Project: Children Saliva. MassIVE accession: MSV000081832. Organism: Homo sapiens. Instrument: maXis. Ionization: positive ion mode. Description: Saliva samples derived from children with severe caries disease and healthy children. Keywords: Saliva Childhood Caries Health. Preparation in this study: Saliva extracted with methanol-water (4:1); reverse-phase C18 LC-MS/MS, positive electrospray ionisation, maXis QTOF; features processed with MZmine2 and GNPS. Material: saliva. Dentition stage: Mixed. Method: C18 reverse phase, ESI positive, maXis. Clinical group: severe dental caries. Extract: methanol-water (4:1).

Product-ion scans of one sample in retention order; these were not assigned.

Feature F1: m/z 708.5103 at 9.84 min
MZ;height
708.5136;81
706.5159;6
689.6453;11
665.4479;16
664.4749;17
663.4567;100
633.6589;9
609.3834;8
608.3918;26
607.3849;53
552.3391;12
551.3253;40
497.2828;10
496.2703;41
495.2647;68
494.0142;10
440.2027;26
439.2021;52
384.1443;23
383.1425;36
329.0803;14
327.0739;22

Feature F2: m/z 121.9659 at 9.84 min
MZ;height
121.9657;100
103.9554;31

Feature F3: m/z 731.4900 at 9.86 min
MZ;height
731.4901;100
729.5957;6
726.1289;2
719.4271;1
687.4592;3
687.4160;5
687.0044;5
686.4677;8
686.4167;2
678.4999;8
663.4706;17
609.0932;3
608.4252;9
607.3809;8
553.3416;9
551.3348;6
496.2606;6
495.2607;14
439.2532;3
439.2093;17
338.0677;2
267.0435;11

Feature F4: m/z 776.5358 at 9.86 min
MZ;height
776.5338;26
773.5611;10
761.5432;7
737.0336;7
736.0364;20
693.9913;35
664.4494;25
663.5539;11
663.4559;100
663.3768;7
609.4370;8
608.4456;7
607.3887;45
552.3254;14
551.3263;28
496.2715;9
495.2652;58
441.2141;7
440.2010;6
439.1975;53
429.9614;6
425.2021;7
383.1408;14
328.0820;10
327.0807;8
258.0109;8
256.9744;13
255.9949;7
250.0787;9
115.1244;7
115.0861;9
114.0899;21
113.0679;16
112.0944;11
111.0895;40
110.0700;8

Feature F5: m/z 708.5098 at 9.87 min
MZ;height
708.5071;83
706.4872;4
674.5848;9
665.4368;11
664.4573;56
663.4481;19
663.3751;11
608.3857;19
607.3953;46
552.3488;17
552.3171;29
551.3212;61
550.4539;7
497.2535;11
496.2635;60
495.2642;100
479.3285;11
440.2141;16
439.1967;19
383.1337;23
363.1710;9
327.0757;18
297.0927;16

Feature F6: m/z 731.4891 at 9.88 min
MZ;height
731.4895;100
729.6089;7
714.1109;5
712.3776;6
711.7234;5
687.4310;5
664.4647;3
607.3686;5
574.5573;4
465.4054;5
440.4641;1
439.2034;5
425.2447;5
394.1795;5
383.1273;5
240.0082;6
217.1899;5

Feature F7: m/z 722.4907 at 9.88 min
MZ;height
720.5015;10
719.6254;14
719.4804;9
706.4640;8
685.4309;18
683.7357;7
666.1676;8
665.4637;8
664.6678;11
664.4485;52
663.4485;100
624.3778;7
609.3776;17
608.4321;11
608.3930;16
607.3856;49
561.5075;6
553.3239;19
552.3326;24
551.4083;11
551.3228;57
496.2850;25
496.2605;19
495.2617;89
441.1975;15
440.2036;29
439.2011;32
384.1389;14
383.1388;16
363.1578;8
353.3549;9
328.0816;11
327.0678;8
307.1133;12
251.0296;7
181.1602;11

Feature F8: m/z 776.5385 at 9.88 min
MZ;height
773.6044;27
760.5826;21
737.0561;21
736.0294;31
695.0213;15
693.9937;34
679.4719;16
664.4518;24
663.4498;100
608.3685;20
607.3884;34
561.8795;23
552.3359;21
551.3249;23
509.3006;17
496.2635;17
495.2718;44
439.2010;31
425.2095;18
355.0614;29
347.9890;21
328.0771;19
327.1070;18
268.9711;16
255.0011;21
242.9504;15
239.0040;39
235.9717;16
230.9339;15
228.9960;16
197.0155;15
137.0975;20
114.0886;29
113.0703;37
112.0653;19
111.0899;23

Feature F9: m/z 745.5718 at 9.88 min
MZ;height
745.5812;100
688.9413;20
678.5109;13
663.4404;22
662.4604;15
578.3423;14
577.3610;18
493.2549;15
440.3186;15
423.1932;11
411.1904;12
410.2469;11
409.1818;12
407.1821;12
393.1652;12
342.1029;10
341.1069;12
339.0917;31
327.0961;19
326.0732;22
325.0728;23
309.0706;10
279.1487;13
271.0018;16
257.9783;11
255.9986;10
255.0067;18
254.9622;13
241.9806;11
240.0042;18
238.9969;26
238.9694;13
237.9895;10
224.9843;48
169.1932;17
83.0601;11

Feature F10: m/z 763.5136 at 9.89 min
MZ;height
761.6657;14
761.5507;34
760.5601;47
759.5486;19
747.5856;15
746.6044;16
745.5776;32
725.3360;11
678.4895;23
603.4813;22
602.4961;37
601.4789;69
512.2960;18
510.3109;14
509.2986;22
435.3807;15
433.3006;36
423.1803;17
407.1888;13
350.1945;14
296.0294;11
258.0222;11
241.9990;13
240.9856;12
240.0048;21
238.9955;12
238.9670;14
224.9843;15
214.9782;13
209.0040;16
196.9856;13
180.9784;11
148.0662;11
102.0667;11
101.0711;100
101.0539;13

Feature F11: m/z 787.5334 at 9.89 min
MZ;height
785.7498;21
784.6489;55
771.4885;21
769.6068;23
768.8618;19
678.4860;24
665.4518;20
664.4594;24
663.4410;52
551.3349;25
534.3871;30
533.3771;100
495.2663;27
466.2580;20
449.3048;22
439.2119;24
425.2043;22
407.1803;20
383.1410;33
345.0687;21
341.1171;19
295.1223;21
284.1094;18
282.0977;21
281.1046;27
238.9661;33
214.9762;21
214.0039;36
213.0064;28
197.0112;46
179.9999;25
178.9949;38
127.0899;17
125.0833;30
124.0866;93
123.0904;33

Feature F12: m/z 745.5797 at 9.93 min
MZ;height
745.5848;100
678.4804;15
677.4798;9
579.3651;10
577.3450;6
509.2968;8
507.2872;5
493.2661;8
427.1881;6
423.1897;5
411.1981;6
409.1713;8
341.1083;5
341.0705;5
339.0950;12
327.0915;6
325.0806;12
323.0941;6
309.0797;6
270.9931;6
257.0107;7
256.9775;10
255.0018;21
254.9621;6
252.9817;5
243.0053;7
242.9775;9
241.9809;5
240.9961;11
240.0081;12
239.0050;30
238.9654;8
226.9906;6
225.9859;10
224.9867;41
83.0604;8

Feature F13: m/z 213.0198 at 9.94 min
MZ;height
213.0222;100
195.1294;22
171.9925;25
170.1873;62
162.9692;23
161.0835;49
145.0440;25
129.0428;27
114.1270;37
97.1044;35

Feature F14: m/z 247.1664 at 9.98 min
MZ;height
247.1639;68
236.0183;12
231.9482;13
230.0630;8
226.9398;10
225.0113;8
223.0254;7
218.8659;7
218.0508;9
213.0717;9
212.8709;6
206.1841;5
205.9839;4
204.9739;9
204.8912;6
195.1392;7
195.1105;10
178.9580;10
177.9670;7
177.0465;11
173.0740;7
172.8558;5
170.9828;12
167.9612;10
161.0883;9
143.9610;15
142.9423;11
138.9636;9
137.9638;6
125.0601;7
124.0870;100
123.0846;8
95.0963;10
91.0500;8
90.9826;11

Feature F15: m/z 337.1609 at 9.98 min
MZ;height
337.1597;85
335.2214;37
335.1493;27
327.9388;17
315.8947;33
313.8924;68
313.8558;16
308.9096;16
295.8869;19
292.8797;41
290.8759;100
274.8628;23
272.8657;51
271.8745;33
266.1971;16
262.9520;23
256.8539;49
255.8977;19
254.8524;34
252.8576;29
249.1029;21
248.8889;20
246.8888;32
246.8590;19
230.8690;32
228.8817;21
227.0411;21
212.8687;65
210.8684;50
206.8467;17
194.0931;17
180.0867;25
168.8638;22
165.8828;17
164.8610;29
135.0798;18

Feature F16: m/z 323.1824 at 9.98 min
MZ;height
323.1815;100
321.1701;39
321.1194;16
288.0176;10
279.1176;10
277.9618;12
275.8516;10
274.9075;11
263.8964;11
263.8655;10
259.8395;9
258.9004;15
258.0755;11
257.9064;11
256.9107;10
250.8351;10
249.1478;9
248.9720;13
242.8780;17
225.0071;10
219.0362;18
217.0350;12
216.8960;17
205.0332;13
196.8959;24
194.9163;10
187.0279;17
139.0339;11
134.9136;10
133.0637;16
125.9615;18
125.0206;10
124.9583;12
123.9550;11
121.0590;10
85.9605;11

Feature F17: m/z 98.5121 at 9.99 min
MZ;height
97.0092;46
96.0088;35
90.9460;6
90.0071;11
89.0051;6
88.0044;31
87.0037;100
84.9441;5
82.9974;9
78.9992;27
77.9992;22
77.0144;6

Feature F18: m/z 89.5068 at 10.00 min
MZ;height
88.0049;5
87.0039;100
82.9981;9
79.0011;4
77.9983;22
